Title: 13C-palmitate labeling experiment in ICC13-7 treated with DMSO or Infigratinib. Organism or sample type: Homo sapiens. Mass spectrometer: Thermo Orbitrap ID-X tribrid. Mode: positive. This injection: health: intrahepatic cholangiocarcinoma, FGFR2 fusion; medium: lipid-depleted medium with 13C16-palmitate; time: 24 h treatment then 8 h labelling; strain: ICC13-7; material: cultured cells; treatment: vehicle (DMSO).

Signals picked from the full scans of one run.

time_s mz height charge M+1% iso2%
596 418.185 1.7e4 - - -
596 400.174 1.4e4 - - -
596 400.244 1.3e4 - - -
596 437.224 1.1e4 - - -
596 415.687 9.6e3 - - -
596 431.250 6.2e3 - - -
596 420.143 5.6e3 - - -
596 400.164 5.4e3 - - -
596 405.090 5.3e3 - - -
596 417.252 5.1e3 - - -
596 426.183 4.8e3 - - -
596 407.229 4.5e3 - - -
596 395.154 2.6e3 - - -
596 205.104 1.5e3 - - -
601 413.165 1.3e5 1 13 -
601 405.101 4.0e4 1 14 -
601 432.226 3.4e4 - - -
601 429.246 3.0e4 - - -
601 404.105 3.0e4 - - -
601 416.192 2.6e4 - - -
601 411.147 2.4e4 - - -
601 416.175 1.7e4 - - -
601 415.180 1.5e4 - - -
601 431.384 1.5e4 - - -
601 432.207 1.5e4 - - -
601 439.071 1.4e4 - - -
601 427.137 1.3e4 - - -
601 421.185 1.3e4 2 34 -
601 420.190 1.2e4 - - -
601 432.152 1.2e4 - - -
601 422.212 1.1e4 - - -
601 427.116 9.9e3 - - -
601 405.194 9.8e3 - - -
601 404.231 9.3e3 - - -
601 401.121 7.7e3 - - -
601 417.134 7.5e3 - - -
601 435.217 6.9e3 - - -
601 426.186 6.7e3 - - -
601 414.196 6.3e3 - - -
601 401.139 6.2e3 - - -
601 439.101 5.3e3 - - -
601 412.114 3.7e3 - - -
601 428.286 2.7e3 - - -
601 377.143 1.9e3 1 15 -
601 227.086 1.1e3 - - -
601 393.120 7.2e2 1 13 -
606 427.161 3.0e6 1 13 3
606 428.160 1.1e5 - - -
606 411.129 9.3e4 1 18 -
606 434.150 6.9e4 1 17 62
606 410.150 2.4e4 - - -
606 415.216 2.3e4 1 21 -
606 404.175 2.1e4 1 28 54
606 401.184 1.9e4 - - -
606 418.191 1.9e4 - - -
606 420.198 1.9e4 - - -
606 411.154 1.4e4 - - -
606 406.138 1.3e4 - - -
606 439.201 1.0e4 - - -
606 419.316 7.9e3 - - -
606 409.686 7.5e3 - - -
606 409.169 5.2e3 - - -
606 432.147 4.5e3 - - -
606 438.156 4.4e3 - - -
610 410.153 9.2e4 1 5 -
610 402.179 3.6e4 - - -
610 432.116 1.1e4 - - -
610 425.145 1.1e4 - - -
610 430.210 1.0e4 1 32 -
610 414.130 8.3e3 - - -
610 424.191 8.2e3 - - -
610 420.226 6.1e3 - - -
610 439.161 5.4e3 - - -
610 412.056 5.2e3 - - -
615 435.146 2.7e5 1 16 4
615 401.200 3.5e4 - - -
615 429.110 2.0e4 - - -
615 427.152 2.0e4 - - -
615 409.131 1.8e4 - - -
615 429.122 1.6e4 - - -
615 408.238 1.6e4 1 22 -
615 409.270 1.5e4 - - -
615 413.200 1.4e4 - - -
615 423.182 8.6e3 - - -
615 427.149 8.0e3 - - -
615 406.120 5.6e3 - - -
615 400.200 5.3e3 - - -
615 437.090 4.3e3 - - -
615 438.181 4.0e3 - - -
615 438.271 2.7e3 - - -
619 433.201 1.0e6 - - -
619 409.150 6.3e5 1 14 1
619 411.111 2.1e4 - - -
619 436.175 9.2e3 - - -
619 405.141 6.0e3 - - -
619 417.012 5.9e3 - - -
624 408.149 1.4e5 1 20 -
624 426.160 7.9e4 - - -
624 409.185 3.3e4 2 26 -
624 422.165 2.8e4 1 34 -
